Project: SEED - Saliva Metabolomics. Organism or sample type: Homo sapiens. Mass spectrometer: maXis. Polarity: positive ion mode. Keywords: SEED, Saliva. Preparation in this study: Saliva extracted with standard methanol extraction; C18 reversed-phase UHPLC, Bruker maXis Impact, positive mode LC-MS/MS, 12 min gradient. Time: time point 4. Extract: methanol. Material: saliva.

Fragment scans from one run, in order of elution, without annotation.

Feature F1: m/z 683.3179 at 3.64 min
mass | Relative intensity %
:-: | :-:
120.083 | 16
136.078 | 100
166.089 | 26
181.100 | 36
226.122 | 45
267.138 | 27
275.107 | 12
292.133 | 38
389.187 | 22
517.246 | 17

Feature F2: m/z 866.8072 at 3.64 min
mass | Relative intensity %
:-: | :-:
86.099 | 84
120.082 | 86
155.084 | 63
166.090 | 100
173.130 | 67
201.126 | 63
226.122 | 65
279.175 | 84
501.278 | 67
698.270 | 62

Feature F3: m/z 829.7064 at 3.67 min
mass | Relative intensity %
:-: | :-:
86.098 | 26
116.073 | 38
167.084 | 23
173.095 | 92
226.122 | 89
283.144 | 33
339.171 | 26
381.181 | 38
398.208 | 100
582.259 | 35

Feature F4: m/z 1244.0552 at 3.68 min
mass | Relative intensity %
:-: | :-:
226.122 | 26
283.144 | 11
398.209 | 100
399.212 | 18
569.275 | 13
582.257 | 11
640.312 | 27
697.288 | 11
796.357 | 11
1050.569 | 11

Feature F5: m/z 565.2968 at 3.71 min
mass | Relative intensity %
:-: | :-:
120.083 | 100
195.116 | 70
219.152 | 91
279.138 | 60
292.171 | 50
376.192 | 41
389.225 | 71
393.700 | 51
442.226 | 55
473.242 | 38

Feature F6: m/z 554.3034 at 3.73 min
mass | Relative intensity %
:-: | :-:
70.067 | 28
120.083 | 64
181.118 | 40
195.116 | 79
219.153 | 39
279.138 | 92
292.169 | 51
376.192 | 55
389.223 | 100
473.243 | 26

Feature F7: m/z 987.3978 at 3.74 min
mass | Relative intensity %
:-: | :-:
86.098 | 30
203.142 | 24
938.410 | 100
938.910 | 91
939.411 | 46
939.911 | 22
941.418 | 74
941.919 | 67
942.423 | 26
987.398 | 67

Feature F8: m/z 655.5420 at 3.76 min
mass | Relative intensity %
:-: | :-:
110.073 | 21
119.051 | 9
133.063 | 18
136.078 | 100
137.081 | 11
231.064 | 11
248.091 | 10
258.103 | 9
275.130 | 14
466.223 | 8

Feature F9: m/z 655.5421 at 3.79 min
mass | Relative intensity %
:-: | :-:
110.073 | 22
133.063 | 18
136.078 | 100
248.092 | 10
258.102 | 9
275.129 | 13
279.101 | 7
466.226 | 10
588.284 | 7
588.785 | 7

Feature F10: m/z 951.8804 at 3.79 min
mass | Relative intensity %
:-: | :-:
429.277 | 42
582.259 | 17
902.891 | 100
903.393 | 88
903.893 | 53
904.394 | 22
905.901 | 56
906.402 | 42
906.904 | 17
951.880 | 62

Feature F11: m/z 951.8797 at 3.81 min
mass | Relative intensity %
:-: | :-:
429.276 | 46
582.258 | 20
902.893 | 100
903.392 | 96
903.892 | 56
904.393 | 25
905.901 | 72
906.402 | 59
906.906 | 21
951.878 | 59

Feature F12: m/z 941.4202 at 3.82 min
mass | Relative intensity %
:-: | :-:
86.098 | 32
167.084 | 22
185.095 | 24
245.189 | 40
280.171 | 20
298.181 | 21
429.276 | 100
430.279 | 21
516.307 | 25
582.257 | 24

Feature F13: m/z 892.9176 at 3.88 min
mass | Relative intensity %
:-: | :-:
86.097 | 26
185.093 | 28
245.188 | 30
429.273 | 100
430.277 | 25
453.213 | 34
516.304 | 28
582.254 | 49
697.281 | 46
796.351 | 37

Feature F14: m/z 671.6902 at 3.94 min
mass | Relative intensity %
:-: | :-:
70.066 | 19
136.076 | 14
212.140 | 19
263.140 | 100
264.143 | 17
323.173 | 20
573.798 | 20
574.297 | 13
664.865 | 19
665.369 | 15

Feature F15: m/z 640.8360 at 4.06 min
mass | Relative intensity %
:-: | :-:
70.066 | 10
136.076 | 8
263.140 | 68
264.143 | 14
323.173 | 14
333.064 | 100
334.067 | 11
505.314 | 8
533.307 | 15
585.304 | 10

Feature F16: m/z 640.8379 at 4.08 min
mass | Relative intensity %
:-: | :-:
70.066 | 14
136.077 | 11
212.140 | 11
226.120 | 10
263.140 | 100
264.142 | 18
323.171 | 20
505.312 | 9
533.308 | 16
585.303 | 12

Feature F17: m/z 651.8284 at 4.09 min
mass | Relative intensity %
:-: | :-:
70.065 | 19
136.076 | 64
233.128 | 34
261.122 | 16
263.139 | 100
264.144 | 19
533.310 | 11
570.294 | 41
570.798 | 30
607.282 | 11

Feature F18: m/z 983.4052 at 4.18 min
mass | Relative intensity %
:-: | :-:
86.097 | 29
120.081 | 25
133.061 | 36
136.076 | 100
217.134 | 20
231.062 | 30
248.088 | 84
279.098 | 42
411.149 | 78
524.231 | 28

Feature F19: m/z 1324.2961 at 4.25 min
mass | Relative intensity %
:-: | :-:
226.119 | 48
267.133 | 63
355.161 | 100
389.181 | 59
728.361 | 49
778.384 | 67
778.890 | 48
1074.485 | 65
1142.562 | 57
1143.059 | 44

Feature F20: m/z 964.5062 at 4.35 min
mass | Relative intensity %
:-: | :-:
126.055 | 46
195.112 | 49
279.135 | 36
331.175 | 40
376.188 | 91
473.237 | 100
474.243 | 41
570.289 | 42
667.344 | 59
861.446 | 52

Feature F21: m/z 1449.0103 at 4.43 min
mass | Relative intensity %
:-: | :-:
438.234 | 22
535.287 | 38
536.288 | 12
614.328 | 14
632.339 | 26
633.342 | 9
729.391 | 100
730.394 | 41
731.396 | 10
876.458 | 12

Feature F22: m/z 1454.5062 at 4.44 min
mass | Relative intensity %
:-: | :-:
438.234 | 25
535.286 | 42
536.290 | 16
614.328 | 14
632.338 | 27
729.391 | 100
730.394 | 47
731.395 | 15
1167.000 | 13
1454.507 | 99

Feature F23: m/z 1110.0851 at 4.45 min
mass | Relative intensity %
:-: | :-:
438.234 | 64
535.285 | 62
596.808 | 39
597.311 | 22
614.326 | 30
632.339 | 44
729.389 | 100
730.395 | 35
1095.558 | 69
1096.558 | 43

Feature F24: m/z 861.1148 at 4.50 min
mass | Relative intensity %
:-: | :-:
120.081 | 45
136.076 | 50
279.134 | 46
302.150 | 37
376.187 | 92
473.238 | 100
570.291 | 47
667.343 | 82
668.350 | 38
696.369 | 87

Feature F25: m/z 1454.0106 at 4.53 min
mass | Relative intensity %
:-: | :-:
438.234 | 35
535.287 | 50
536.290 | 21
614.330 | 15
632.340 | 29
633.337 | 16
729.392 | 100
730.395 | 63
731.399 | 16
1454.010 | 46

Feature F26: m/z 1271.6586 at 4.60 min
mass | Relative intensity %
:-: | :-:
438.234 | 44
535.287 | 54
696.369 | 90
697.372 | 37
729.390 | 100
730.393 | 42
1121.251 | 50
1121.585 | 85
1121.918 | 82
1122.255 | 59

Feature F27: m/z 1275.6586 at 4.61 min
mass | Relative intensity %
:-: | :-:
535.286 | 40
696.369 | 87
697.372 | 40
729.390 | 58
1056.882 | 33
1057.219 | 38
1121.586 | 78
1121.918 | 100
1122.253 | 91
1122.588 | 63

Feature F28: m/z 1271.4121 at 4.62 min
mass | Relative intensity %
:-: | :-:
438.234 | 46
535.287 | 59
696.369 | 72
697.374 | 34
729.390 | 100
730.394 | 44
1121.251 | 41
1121.586 | 73
1121.921 | 72
1122.257 | 54

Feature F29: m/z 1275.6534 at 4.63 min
mass | Relative intensity %
:-: | :-:
535.287 | 36
696.370 | 85
697.372 | 42
729.392 | 56
1057.219 | 39
1121.587 | 86
1121.921 | 100
1122.253 | 88
1122.589 | 54
1122.919 | 33

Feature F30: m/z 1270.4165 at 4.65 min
mass | Relative intensity %
:-: | :-:
438.235 | 40
535.287 | 55
632.338 | 33
696.369 | 49
697.373 | 23
729.391 | 100
730.394 | 47
1121.589 | 35
1121.923 | 31
1122.254 | 25

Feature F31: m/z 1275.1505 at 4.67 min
mass | Relative intensity %
:-: | :-:
535.285 | 39
696.370 | 97
729.390 | 59
730.391 | 39
1056.884 | 41
1057.220 | 40
1121.587 | 78
1121.919 | 100
1122.254 | 72
1122.589 | 53

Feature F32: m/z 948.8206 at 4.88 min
mass | Relative intensity %
:-: | :-:
86.097 | 26
110.071 | 12
120.081 | 58
129.103 | 17
136.076 | 100
137.080 | 11
199.181 | 19
201.123 | 11
212.103 | 23
297.194 | 16

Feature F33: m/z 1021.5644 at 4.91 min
mass | Relative intensity %
:-: | :-:
86.097 | 21
110.071 | 11
120.081 | 53
129.103 | 19
136.076 | 100
199.181 | 18
201.122 | 10
212.104 | 13
279.097 | 10
297.195 | 12

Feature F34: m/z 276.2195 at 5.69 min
mass | Relative intensity %
:-: | :-:
133.066 | 7
149.082 | 7
150.089 | 4
164.092 | 5
176.091 | 9
177.102 | 14
190.107 | 3
274.275 | 16
276.219 | 100

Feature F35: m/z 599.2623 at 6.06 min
mass | Relative intensity %
:-: | :-:
142.939 | 15
311.127 | 100
312.130 | 16
313.124 | 10
329.138 | 2
599.263 | 5

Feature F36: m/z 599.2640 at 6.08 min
mass | Relative intensity %
:-: | :-:
136.078 | 3
142.939 | 21
160.952 | 2
311.128 | 100
312.133 | 19
313.125 | 6
329.139 | 7
599.264 | 9

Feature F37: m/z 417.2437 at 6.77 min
mass | Relative intensity %
:-: | :-:
136.923 | 97
154.933 | 100
156.937 | 10
172.945 | 34
190.956 | 20
333.144 | 36
351.153 | 37
369.163 | 42
370.169 | 15
387.173 | 11

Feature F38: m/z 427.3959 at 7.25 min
mass | Relative intensity %
:-: | :-:
311.299 | 24
312.302 | 3
324.331 | 100
325.334 | 27
326.340 | 2

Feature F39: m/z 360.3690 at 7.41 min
mass | Relative intensity %
:-: | :-:
91.056 | 48
92.060 | 4
268.305 | 82
269.308 | 13
360.369 | 100

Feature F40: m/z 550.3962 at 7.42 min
mass | Relative intensity %
:-: | :-:
86.099 | 4
104.109 | 28
125.002 | 5
184.077 | 100
185.080 | 8
258.113 | 3
367.325 | 3
532.385 | 4
533.392 | 3
550.395 | 22

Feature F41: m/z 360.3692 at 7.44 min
mass | Relative intensity %
:-: | :-:
91.057 | 74
92.060 | 6
268.305 | 95
269.308 | 15
270.315 | 3
360.369 | 100

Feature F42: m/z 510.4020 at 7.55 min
mass | Relative intensity %
:-: | :-:
71.089 | 3
86.099 | 12
98.986 | 3
104.109 | 100
105.111 | 5
125.002 | 15
181.033 | 3
184.078 | 68
185.081 | 6
510.400 | 44

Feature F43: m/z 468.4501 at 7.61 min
mass | Relative intensity %
:-: | :-:
102.094 | 12
311.300 | 65
312.304 | 18
328.327 | 14
329.331 | 4
368.359 | 100
369.363 | 29
370.367 | 3
412.384 | 2
468.449 | 56

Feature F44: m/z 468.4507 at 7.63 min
mass | Relative intensity %
:-: | :-:
84.084 | 5
85.067 | 3
102.095 | 15
311.300 | 85
312.304 | 21
328.328 | 17
329.331 | 5
368.359 | 100
369.363 | 35
468.450 | 49

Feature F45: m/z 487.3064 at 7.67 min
mass | Relative intensity %
:-: | :-:
263.052 | 35
264.056 | 6
319.116 | 58
320.121 | 13
321.121 | 2
375.179 | 100
376.183 | 22
377.176 | 2
431.244 | 9
432.251 | 3

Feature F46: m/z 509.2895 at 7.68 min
mass | Relative intensity %
:-: | :-:
184.078 | 1
209.161 | 1
453.223 | 11
454.227 | 3
509.289 | 100

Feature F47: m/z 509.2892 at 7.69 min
mass | Relative intensity %
:-: | :-:
123.119 | 1
140.069 | 1
184.081 | 1
376.188 | 1
377.189 | 1
397.159 | 1
453.223 | 10
454.227 | 3
455.233 | 1
509.289 | 100

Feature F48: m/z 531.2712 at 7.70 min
mass | Relative intensity %
:-: | :-:
104.110 | 1
303.191 | 1
319.119 | 1
375.182 | 1
531.271 | 100

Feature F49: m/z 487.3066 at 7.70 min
mass | Relative intensity %
:-: | :-:
263.053 | 49
264.054 | 9
319.117 | 55
320.120 | 14
348.249 | 3
375.179 | 100
376.182 | 22
377.182 | 2
393.185 | 3
431.245 | 12

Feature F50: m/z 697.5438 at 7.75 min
mass | Relative intensity %
:-: | :-:
146.985 | 32
184.077 | 28
514.470 | 84
515.474 | 42
552.542 | 14
553.549 | 100
554.555 | 28
638.463 | 76
639.468 | 36
697.539 | 36

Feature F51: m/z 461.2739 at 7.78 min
mass | Relative intensity %
:-: | :-:
120.968 | 10
176.994 | 8
195.007 | 31
225.052 | 8
339.331 | 8
341.312 | 85
342.315 | 20
381.304 | 10
443.261 | 14
461.273 | 100

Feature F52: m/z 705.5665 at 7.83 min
mass | Relative intensity %
:-: | :-:
184.078 | 40
267.238 | 3
298.318 | 2
322.319 | 3
340.329 | 3
564.547 | 100
565.550 | 41
566.552 | 11

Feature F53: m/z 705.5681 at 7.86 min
mass | Relative intensity %
:-: | :-:
184.078 | 27
267.240 | 2
280.306 | 2
298.318 | 4
322.319 | 2
546.535 | 2
564.548 | 100
565.551 | 42
566.553 | 8

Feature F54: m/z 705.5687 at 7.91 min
mass | Relative intensity %
:-: | :-:
184.078 | 12
267.239 | 3
280.307 | 3
298.317 | 3
322.320 | 4
340.331 | 3
564.548 | 100
565.551 | 42
566.554 | 8

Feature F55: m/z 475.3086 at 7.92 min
mass | Relative intensity %
:-: | :-:
147.122 | 4
251.052 | 79
252.055 | 13
307.116 | 100
308.118 | 18
363.180 | 91
364.184 | 11
365.188 | 5
419.244 | 6
473.359 | 3

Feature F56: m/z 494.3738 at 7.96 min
mass | Relative intensity %
:-: | :-:
98.989 | 4
155.015 | 8
322.355 | 100
323.359 | 28
324.364 | 4
340.368 | 27
341.370 | 9
420.335 | 5
476.363 | 8
494.373 | 9

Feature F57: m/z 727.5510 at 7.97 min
mass | Relative intensity %
:-: | :-:
164.013 | 30
320.299 | 32
418.279 | 22
585.502 | 19
586.529 | 83
587.536 | 38
604.541 | 29
684.509 | 100
685.516 | 39
727.551 | 86

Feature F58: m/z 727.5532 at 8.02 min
mass | Relative intensity %
:-: | :-:
164.012 | 24
320.302 | 31
418.283 | 29
585.500 | 26
586.531 | 69
587.535 | 29
604.543 | 22
684.509 | 95
685.511 | 37
727.551 | 100

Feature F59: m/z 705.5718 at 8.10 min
mass | Relative intensity %
:-: | :-:
184.079 | 19
298.318 | 4
322.319 | 6
340.331 | 11
548.554 | 4
564.550 | 100
565.553 | 45
566.564 | 80
567.568 | 27
568.571 | 4

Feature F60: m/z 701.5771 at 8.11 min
mass | Relative intensity %
:-: | :-:
184.079 | 84
185.082 | 5
267.240 | 2
280.309 | 2
298.319 | 3
322.319 | 3
340.332 | 3
564.550 | 100
565.553 | 26
566.565 | 9

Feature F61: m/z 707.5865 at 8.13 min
mass | Relative intensity %
:-: | :-:
298.320 | 5
322.319 | 6
340.330 | 13
341.334 | 3
548.555 | 5
564.549 | 93
565.553 | 36
566.565 | 100
567.568 | 44
568.572 | 8

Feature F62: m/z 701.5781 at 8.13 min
mass | Relative intensity %
:-: | :-:
184.079 | 100
185.082 | 7
267.239 | 2
280.309 | 2
298.318 | 3
322.321 | 3
340.331 | 4
564.549 | 97
565.553 | 24
566.566 | 12

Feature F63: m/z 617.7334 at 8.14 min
mass | Relative intensity %
:-: | :-:
104.110 | 15
351.970 | 9
415.984 | 13
455.998 | 10
476.009 | 10
478.001 | 25
540.022 | 62
541.026 | 11
558.025 | 21
617.733 | 100

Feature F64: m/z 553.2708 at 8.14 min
mass | Relative intensity %
:-: | :-:
419.192 | 7
420.201 | 2
550.641 | 20
551.648 | 7
553.270 | 100

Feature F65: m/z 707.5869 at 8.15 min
mass | Relative intensity %
:-: | :-:
298.319 | 3
322.319 | 6
340.331 | 13
341.334 | 3
548.555 | 5
564.549 | 65
565.553 | 27
566.565 | 100
567.568 | 43
568.571 | 8

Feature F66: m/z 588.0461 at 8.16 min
mass | Relative intensity %
:-: | :-:
133.090 | 4
144.080 | 8
166.097 | 2
177.116 | 4
188.108 | 3
221.146 | 4
333.197 | 4
334.251 | 7
352.259 | 3
588.044 | 100

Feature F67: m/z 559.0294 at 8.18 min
mass | Relative intensity %
:-: | :-:
89.063 | 10
133.091 | 11
144.079 | 7
177.117 | 4
188.107 | 3
221.143 | 3
289.168 | 4
333.192 | 4
525.296 | 3
559.029 | 100

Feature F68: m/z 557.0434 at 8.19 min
mass | Relative intensity %
:-: | :-:
133.089 | 100
144.084 | 76
166.094 | 69
177.117 | 53
188.107 | 54
289.168 | 42
333.197 | 45
555.406 | 64

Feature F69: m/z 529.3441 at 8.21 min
mass | Relative intensity %
:-: | :-:
89.065 | 3
133.089 | 7
144.080 | 3
166.093 | 3
177.118 | 5
289.169 | 4
333.195 | 4
375.208 | 3
525.299 | 3
529.342 | 100

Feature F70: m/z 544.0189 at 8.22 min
mass | Relative intensity %
:-: | :-:
110.107 | 8
133.091 | 12
177.115 | 11
374.390 | 100
375.393 | 15
392.400 | 48
393.403 | 8
472.369 | 19
528.397 | 15
544.019 | 84

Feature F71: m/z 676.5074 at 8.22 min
mass | Relative intensity %
:-: | :-:
135.122 | 4
184.079 | 33
225.227 | 5
237.227 | 4
280.273 | 4
299.267 | 3
311.267 | 5
535.486 | 100
536.491 | 45
537.492 | 6

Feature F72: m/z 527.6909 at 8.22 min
mass | Relative intensity %
:-: | :-:
89.062 | 100
267.118 | 40
525.299 | 52
525.367 | 59

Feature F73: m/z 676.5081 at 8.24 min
mass | Relative intensity %
:-: | :-:
95.090 | 4
184.079 | 25
225.227 | 6
237.228 | 6
311.267 | 5
535.486 | 100
536.491 | 43
537.495 | 9
581.258 | 7
637.320 | 5

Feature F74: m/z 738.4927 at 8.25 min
mass | Relative intensity %
:-: | :-:
89.063 | 2
133.091 | 3
144.081 | 2
166.095 | 2
177.118 | 2
184.079 | 4
337.286 | 1
599.519 | 16
600.522 | 7
738.493 | 100

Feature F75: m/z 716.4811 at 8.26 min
mass | Relative intensity %
:-: | :-:
89.063 | 2
133.091 | 2
166.095 | 2
177.119 | 2
184.079 | 9
312.299 | 1
573.504 | 5
574.534 | 5
575.535 | 2
716.480 | 100

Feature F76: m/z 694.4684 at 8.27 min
mass | Relative intensity %
:-: | :-:
89.063 | 2
133.090 | 4
166.096 | 1
177.118 | 2
509.472 | 2
550.534 | 2
551.542 | 1
552.551 | 5
553.556 | 2
694.466 | 100

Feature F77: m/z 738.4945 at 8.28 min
mass | Relative intensity %
:-: | :-:
95.091 | 6
184.080 | 14
263.243 | 8
306.288 | 7
337.284 | 6
599.520 | 100
600.523 | 37
601.526 | 8
735.540 | 18
738.491 | 35

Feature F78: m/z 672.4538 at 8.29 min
mass | Relative intensity %
:-: | :-:
89.063 | 2
133.091 | 3
144.081 | 2
166.095 | 1
177.118 | 2
184.079 | 3
311.268 | 3
535.488 | 13
536.490 | 3
672.453 | 100

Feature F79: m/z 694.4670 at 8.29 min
mass | Relative intensity %
:-: | :-:
89.062 | 2
164.013 | 2
184.079 | 4
509.473 | 4
550.536 | 4
551.537 | 3
552.549 | 8
691.517 | 5
692.521 | 3
694.466 | 100

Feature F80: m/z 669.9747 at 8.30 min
mass | Relative intensity %
:-: | :-:
89.063 | 48
133.091 | 100
144.082 | 51
166.095 | 54
177.118 | 60
221.147 | 19
311.268 | 91
312.272 | 24
333.199 | 19
377.225 | 18

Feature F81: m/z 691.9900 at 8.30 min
mass | Relative intensity %
:-: | :-:
133.090 | 12
184.079 | 65
282.288 | 15
509.471 | 24
548.485 | 12
550.537 | 49
551.539 | 15
552.550 | 100
553.552 | 33
650.443 | 11

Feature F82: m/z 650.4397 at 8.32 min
mass | Relative intensity %
:-: | :-:
89.063 | 1
133.090 | 2
144.081 | 1
166.095 | 1
177.117 | 1
289.172 | 1
333.195 | 1
647.485 | 2
648.494 | 1
650.439 | 100

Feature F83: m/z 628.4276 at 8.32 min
mass | Relative intensity %
:-: | :-:
89.062 | 1
133.089 | 2
144.081 | 1
166.096 | 1
177.119 | 2
188.108 | 1
289.171 | 1
613.357 | 1
628.425 | 100

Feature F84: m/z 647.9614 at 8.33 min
mass | Relative intensity %
:-: | :-:
89.063 | 37
133.091 | 100
144.081 | 63
166.095 | 52
177.115 | 50
210.124 | 19
289.173 | 23
419.235 | 19
509.471 | 38
613.354 | 22

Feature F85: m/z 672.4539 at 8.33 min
mass | Relative intensity %
:-: | :-:
121.105 | 6
184.079 | 24
225.229 | 6
237.229 | 9
280.270 | 7
311.268 | 37
312.271 | 11
535.487 | 100
536.491 | 28
672.453 | 90

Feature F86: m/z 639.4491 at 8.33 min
mass | Relative intensity %
:-: | :-:
133.091 | 13
177.116 | 6
606.412 | 100
606.911 | 69
607.409 | 24
607.927 | 8
636.413 | 16
636.914 | 15
637.410 | 10
637.913 | 6

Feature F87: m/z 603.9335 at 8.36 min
mass | Relative intensity %
:-: | :-:
89.063 | 100
133.090 | 95
144.081 | 38
166.094 | 55
177.117 | 75
184.080 | 65
221.146 | 38
289.172 | 31
333.200 | 32
334.200 | 22

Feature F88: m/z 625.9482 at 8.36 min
mass | Relative intensity %
:-: | :-:
89.062 | 11
133.091 | 10
144.082 | 6
177.119 | 6
540.011 | 7
541.023 | 9
622.046 | 26
623.049 | 100
623.394 | 10
624.058 | 25

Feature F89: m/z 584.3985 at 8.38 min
mass | Relative intensity %
:-: | :-:
89.063 | 1
133.090 | 2
144.081 | 2
166.094 | 1
177.118 | 1
188.110 | 1
221.144 | 1
333.197 | 1
584.398 | 100

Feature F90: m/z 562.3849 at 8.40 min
mass | Relative intensity %
:-: | :-:
89.062 | 2
133.090 | 2
147.123 | 1
161.137 | 1
369.362 | 5
559.145 | 10
559.433 | 15
560.147 | 11
560.439 | 7
562.385 | 100

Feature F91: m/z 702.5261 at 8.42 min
mass | Relative intensity %
:-: | :-:
184.079 | 84
322.322 | 6
340.332 | 10
561.504 | 99
562.508 | 45
563.511 | 9
564.551 | 100
565.555 | 26
566.566 | 83
567.572 | 7

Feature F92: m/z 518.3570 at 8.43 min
mass | Relative intensity %
:-: | :-:
89.064 | 2
133.090 | 2
144.081 | 1
177.119 | 2
289.168 | 1
515.404 | 8
516.410 | 3
518.357 | 100

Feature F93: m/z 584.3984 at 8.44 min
mass | Relative intensity %
:-: | :-:
133.089 | 3
188.107 | 1
333.197 | 1
518.358 | 4
582.369 | 2
584.398 | 100

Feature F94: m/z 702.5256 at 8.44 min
mass | Relative intensity %
:-: | :-:
95.089 | 5
184.079 | 64
263.244 | 5
340.331 | 8
561.504 | 100
562.506 | 46
563.511 | 8
564.551 | 79
565.554 | 20
566.567 | 64

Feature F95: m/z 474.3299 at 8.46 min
mass | Relative intensity %
:-: | :-:
102.070 | 1
133.090 | 3
177.119 | 2
363.180 | 1
419.234 | 1
437.243 | 2
459.360 | 1
471.377 | 4
472.383 | 2
474.330 | 100

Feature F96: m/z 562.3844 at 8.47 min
mass | Relative intensity %
:-: | :-:
104.110 | 12
247.248 | 25
265.260 | 29
501.347 | 12
559.151 | 18
559.433 | 12
559.534 | 24
560.147 | 16
560.541 | 12
562.384 | 100

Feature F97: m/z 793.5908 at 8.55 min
mass | Relative intensity %
:-: | :-:
184.080 | 73
185.083 | 6
265.260 | 6
339.298 | 3
341.316 | 5
352.300 | 3
605.569 | 79
606.573 | 38
607.575 | 13
793.589 | 100

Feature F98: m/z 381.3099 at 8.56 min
mass | Relative intensity %
:-: | :-:
131.003 | 11
149.018 | 5
323.235 | 8
338.350 | 6
341.249 | 9
359.259 | 12
381.310 | 100

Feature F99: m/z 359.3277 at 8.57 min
mass | Relative intensity %
:-: | :-:
71.089 | 23
81.074 | 31
83.090 | 27
85.104 | 45
95.089 | 100
97.106 | 16
109.105 | 41
123.121 | 26
184.081 | 32
341.314 | 46

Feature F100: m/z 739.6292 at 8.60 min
mass | Relative intensity %
:-: | :-:
184.080 | 100
381.311 | 90
382.315 | 26
560.518 | 75
597.509 | 34
598.512 | 19
599.522 | 75
600.550 | 34
684.514 | 47
701.475 | 18
